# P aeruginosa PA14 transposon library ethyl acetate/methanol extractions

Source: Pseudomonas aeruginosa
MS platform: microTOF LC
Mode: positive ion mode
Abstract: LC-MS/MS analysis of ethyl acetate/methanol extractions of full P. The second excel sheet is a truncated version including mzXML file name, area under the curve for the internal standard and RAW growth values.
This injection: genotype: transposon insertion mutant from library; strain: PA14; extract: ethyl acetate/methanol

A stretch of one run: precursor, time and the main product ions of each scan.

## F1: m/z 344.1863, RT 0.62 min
{{70.067, 710},{72.078, 3869},{84.044, 2347},{85.039, 493},{102.054, 2029},{103.055, 551},{116.071, 4289},{117.065, 493},{181.090, 913},{183.115, 609},{185.166, 1116},{201.121, 7695},{202.123, 638},{227.102, 9999},{228.102, 1116},{229.115, 1232},{230.140, 551},{241.143, 522}}

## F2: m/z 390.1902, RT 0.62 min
{{84.044, 1538},{86.097, 3989},{102.055, 4160},{130.052, 1054},{147.102, 1025},{148.058, 1909},{167.089, 2450},{170.115, 1538},{173.135, 1538},{187.101, 1111},{197.134, 1225},{213.088, 1623},{215.140, 2934},{229.154, 1139},{241.081, 6835},{243.142, 1254},{259.090, 9999},{260.090, 1567}}

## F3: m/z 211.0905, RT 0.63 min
{{91.056, 339},{95.046, 778},{110.073, 301},{113.106, 502},{116.054, 339},{123.093, 376},{135.082, 314},{138.129, 427},{155.077, 389},{165.101, 364},{168.067, 9999},{169.073, 1732},{181.071, 514},{182.080, 590},{183.090, 5508},{193.081, 853},{196.062, 6801},{197.068, 1594}}

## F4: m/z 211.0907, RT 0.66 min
{{114.044, 264},{129.068, 296},{140.046, 285},{167.055, 422},{168.067, 8427},{169.072, 1045},{181.075, 560},{182.088, 454},{183.088, 4065},{184.089, 1045},{192.066, 264},{193.074, 380},{196.062, 6664},{196.848, 517},{197.068, 570},{211.088, 9999}}

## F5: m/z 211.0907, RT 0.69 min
{{86.096, 369},{100.083, 332},{109.082, 467},{114.044, 492},{156.079, 1155},{167.056, 418},{168.069, 9999},{169.072, 798},{181.074, 344},{182.087, 725},{183.092, 4717},{184.093, 1106},{192.084, 369},{193.081, 381},{194.023, 405},{196.063, 4987},{197.068, 1056},{199.027, 405}}

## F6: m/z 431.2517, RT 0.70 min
{{70.066, 651},{84.044, 690},{86.093, 908},{125.102, 690},{129.105, 651},{132.106, 671},{142.124, 828},{146.060, 1893},{169.105, 671},{170.042, 730},{173.132, 1301},{187.073, 1203},{187.143, 2800},{188.070, 5048},{211.106, 730},{217.118, 9999},{218.130, 710},{318.166, 789}}

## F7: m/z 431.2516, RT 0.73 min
{{69.066, 415},{70.060, 503},{86.099, 385},{142.128, 839},{146.057, 1165},{147.064, 345},{152.107, 415},{171.108, 444},{182.050, 365},{187.144, 938},{188.069, 2241},{199.104, 523},{205.092, 474},{215.140, 365},{217.116, 9999},{274.131, 345},{300.202, 424},{318.163, 345}}

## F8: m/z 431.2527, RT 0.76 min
{{70.062, 617},{86.094, 2375},{142.123, 966},{144.080, 537},{146.062, 1221},{169.129, 510},{170.134, 644},{181.097, 806},{187.144, 3703},{188.070, 5746},{189.075, 1477},{205.096, 819},{215.134, 658},{217.119, 9999},{218.123, 1114},{219.125, 658},{256.126, 510},{318.162, 1517}}

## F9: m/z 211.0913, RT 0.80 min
{{95.059, 336},{152.052, 530},{156.079, 414},{167.059, 375},{168.067, 9999},{169.074, 1527},{180.069, 375},{181.073, 698},{182.089, 466},{183.090, 3881},{184.090, 414},{184.160, 388},{192.119, 336},{196.065, 3803},{197.070, 776}}

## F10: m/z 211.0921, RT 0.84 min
{{140.053, 308},{142.067, 334},{166.077, 308},{168.068, 9999},{169.070, 2121},{182.081, 308},{183.092, 4370},{184.086, 424},{185.099, 360},{193.079, 360},{196.063, 4549},{197.069, 1182},{198.068, 386}}

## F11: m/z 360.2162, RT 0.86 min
{{69.958, 868},{84.054, 968},{86.095, 9999},{102.034, 893},{120.077, 868},{131.060, 868},{136.066, 968},{141.108, 1687},{147.079, 3276},{148.059, 4492},{157.076, 1017},{171.073, 1439},{185.165, 6425},{189.085, 2456},{244.129, 8066},{245.132, 2059},{247.130, 1985},{252.073, 1241}}

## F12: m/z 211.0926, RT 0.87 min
{{85.034, 585},{95.071, 602},{120.084, 412},{127.085, 464},{147.071, 533},{150.109, 688},{163.084, 516},{168.068, 9999},{169.068, 1736},{174.982, 464},{181.075, 585},{182.083, 1134},{183.091, 8009},{184.095, 894},{191.113, 464},{193.078, 636},{196.065, 5638},{197.067, 1530}}

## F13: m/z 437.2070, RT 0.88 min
{{70.065, 1151},{116.074, 818},{123.093, 640},{136.077, 3811},{137.082, 665},{144.080, 818},{157.092, 818},{188.072, 921},{195.108, 588},{203.102, 9999},{207.111, 2378},{212.103, 690},{228.129, 640},{229.151, 588},{250.123, 588},{290.146, 767},{296.017, 690},{352.108, 640}}

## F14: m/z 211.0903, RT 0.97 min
{{81.027, 678},{117.051, 719},{140.053, 657},{141.058, 801},{154.071, 513},{156.095, 555},{167.061, 595},{168.068, 9999},{169.072, 1520},{170.068, 739},{182.075, 924},{183.088, 3614},{184.090, 555},{192.048, 739},{193.065, 719},{194.112, 678},{196.061, 4293},{197.060, 1047}}

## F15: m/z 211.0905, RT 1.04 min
{{129.054, 550},{138.129, 581},{143.057, 535},{144.065, 504},{166.069, 673},{168.069, 9691},{169.076, 581},{170.076, 443},{176.021, 504},{179.070, 474},{182.079, 1544},{183.093, 8349},{184.103, 459},{192.084, 504},{196.063, 6098},{197.064, 933},{198.079, 581},{211.088, 9999}}

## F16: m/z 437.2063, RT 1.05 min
{{70.060, 733},{93.068, 631},{102.050, 611},{120.078, 896},{126.074, 693},{136.076, 2893},{185.091, 652},{203.103, 9999},{204.106, 1691},{205.101, 733},{207.118, 1405},{208.116, 570},{222.067, 570},{226.097, 590},{234.089, 631},{235.114, 590},{245.129, 693},{357.066, 590}}

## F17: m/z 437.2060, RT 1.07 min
{{70.069, 1373},{104.056, 851},{120.078, 1064},{136.075, 3733},{147.059, 580},{155.117, 600},{183.141, 928},{184.978, 657},{189.073, 657},{203.103, 9999},{204.108, 832},{207.109, 1489},{211.139, 600},{212.112, 657},{213.088, 503},{227.081, 580},{229.122, 561},{249.167, 580}}

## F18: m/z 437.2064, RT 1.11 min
{{70.065, 1996},{119.046, 737},{136.076, 8568},{144.080, 716},{187.111, 889},{188.063, 651},{203.102, 9999},{207.112, 4511},{213.122, 825},{231.114, 651},{235.110, 673},{244.132, 976},{267.117, 759},{277.062, 607},{289.148, 694},{339.216, 673},{366.164, 803},{429.877, 694}}

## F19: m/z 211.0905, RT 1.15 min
{{70.065, 506},{144.072, 475},{154.079, 445},{155.109, 445},{165.052, 690},{168.067, 9999},{169.073, 1825},{170.076, 414},{179.056, 537},{181.080, 368},{182.080, 1104},{183.092, 4891},{184.089, 936},{193.076, 1426},{196.064, 5825},{197.073, 1211}}

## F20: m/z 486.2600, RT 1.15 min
{{84.044, 643},{130.055, 685},{146.076, 643},{163.100, 685},{181.097, 835},{182.093, 643},{208.093, 835},{209.095, 771},{217.139, 1434},{242.134, 749},{244.128, 814},{245.113, 9999},{246.047, 1070},{246.113, 1434},{272.151, 621},{279.135, 643},{283.057, 921},{341.183, 1178}}

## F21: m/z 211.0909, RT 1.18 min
{{115.060, 810},{138.129, 608},{143.064, 532},{144.064, 658},{154.063, 684},{166.060, 481},{168.066, 9999},{169.068, 2025},{179.061, 684},{181.071, 633},{182.071, 557},{183.089, 6859},{184.119, 709},{192.066, 886},{193.104, 709},{196.063, 6054},{197.074, 1316},{200.062, 481}}

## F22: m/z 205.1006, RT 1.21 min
{{91.054, 579},{105.072, 471},{106.061, 353},{115.054, 3130},{116.059, 628},{117.063, 1099},{118.065, 3728},{119.072, 451},{130.067, 1894},{132.083, 2306},{142.062, 1246},{143.072, 4738},{144.078, 4680},{146.060, 9999},{156.071, 324},{159.090, 1443},{170.058, 1904},{188.068, 726}}

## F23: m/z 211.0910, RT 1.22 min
{{132.069, 502},{137.067, 352},{152.044, 352},{155.156, 402},{168.066, 9999},{169.067, 1306},{170.070, 637},{171.125, 419},{178.056, 821},{179.061, 938},{181.079, 519},{182.080, 653},{183.093, 6380},{184.096, 1189},{196.061, 7938},{197.070, 1893},{200.050, 703},{207.184, 519}}

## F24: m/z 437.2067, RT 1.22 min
{{119.046, 587},{136.076, 4392},{146.060, 627},{147.073, 587},{188.072, 1255},{189.074, 2024},{200.152, 627},{203.102, 9999},{207.113, 2125},{208.089, 911},{211.104, 648},{213.128, 1316},{230.116, 607},{233.071, 1478},{243.086, 547},{244.131, 627},{303.077, 749},{415.098, 607}}

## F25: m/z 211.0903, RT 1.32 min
{{138.129, 753},{154.063, 486},{167.163, 401},{168.067, 7084},{169.072, 2964},{171.117, 389},{180.061, 340},{181.077, 328},{182.083, 1251},{183.094, 1908},{184.093, 656},{184.155, 304},{195.116, 364},{196.065, 5688},{197.066, 425},{198.084, 340},{209.125, 304},{211.087, 9999}}

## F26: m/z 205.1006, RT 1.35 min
{{91.053, 1499},{115.054, 3933},{116.058, 909},{117.059, 2895},{118.066, 9999},{119.069, 654},{130.066, 1660},{132.080, 1405},{142.065, 2610},{143.072, 7758},{144.080, 5556},{145.079, 422},{146.060, 8954},{147.065, 1824},{159.091, 1064},{170.062, 2413},{171.065, 598},{188.073, 1346}}

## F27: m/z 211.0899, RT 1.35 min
{{84.958, 567},{128.057, 470},{132.055, 518},{138.062, 502},{142.052, 454},{144.057, 616},{153.068, 470},{155.165, 551},{158.991, 486},{167.056, 389},{168.067, 9999},{169.073, 1750},{181.072, 470},{183.092, 2027},{184.094, 1102},{191.043, 405},{196.067, 3452},{197.063, 1118}}

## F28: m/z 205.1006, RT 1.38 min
{{91.054, 1220},{115.054, 3818},{116.057, 669},{117.059, 3237},{118.066, 9174},{119.069, 935},{130.067, 1669},{132.081, 1644},{142.066, 2951},{143.073, 8525},{144.080, 4624},{146.060, 9999},{147.065, 1118},{155.061, 464},{159.091, 1471},{160.078, 372},{170.062, 1628},{188.071, 1297}}

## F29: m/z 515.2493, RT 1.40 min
{{70.060, 1814},{116.068, 613},{130.048, 711},{155.080, 1323},{156.072, 882},{170.060, 588},{186.120, 1666},{187.117, 613},{188.068, 1152},{197.126, 588},{203.104, 588},{205.084, 1274},{214.123, 613},{229.161, 882},{256.135, 735},{302.136, 9999},{303.132, 760},{339.991, 931}}

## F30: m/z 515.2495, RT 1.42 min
{{71.066, 906},{127.081, 963},{147.079, 991},{155.080, 3174},{174.039, 850},{186.122, 2379},{188.068, 1077},{213.121, 1048},{222.038, 821},{225.126, 1133},{230.117, 1020},{245.109, 1360},{265.172, 821},{302.136, 9999},{303.144, 2351},{320.122, 878},{322.132, 906},{424.187, 935}}
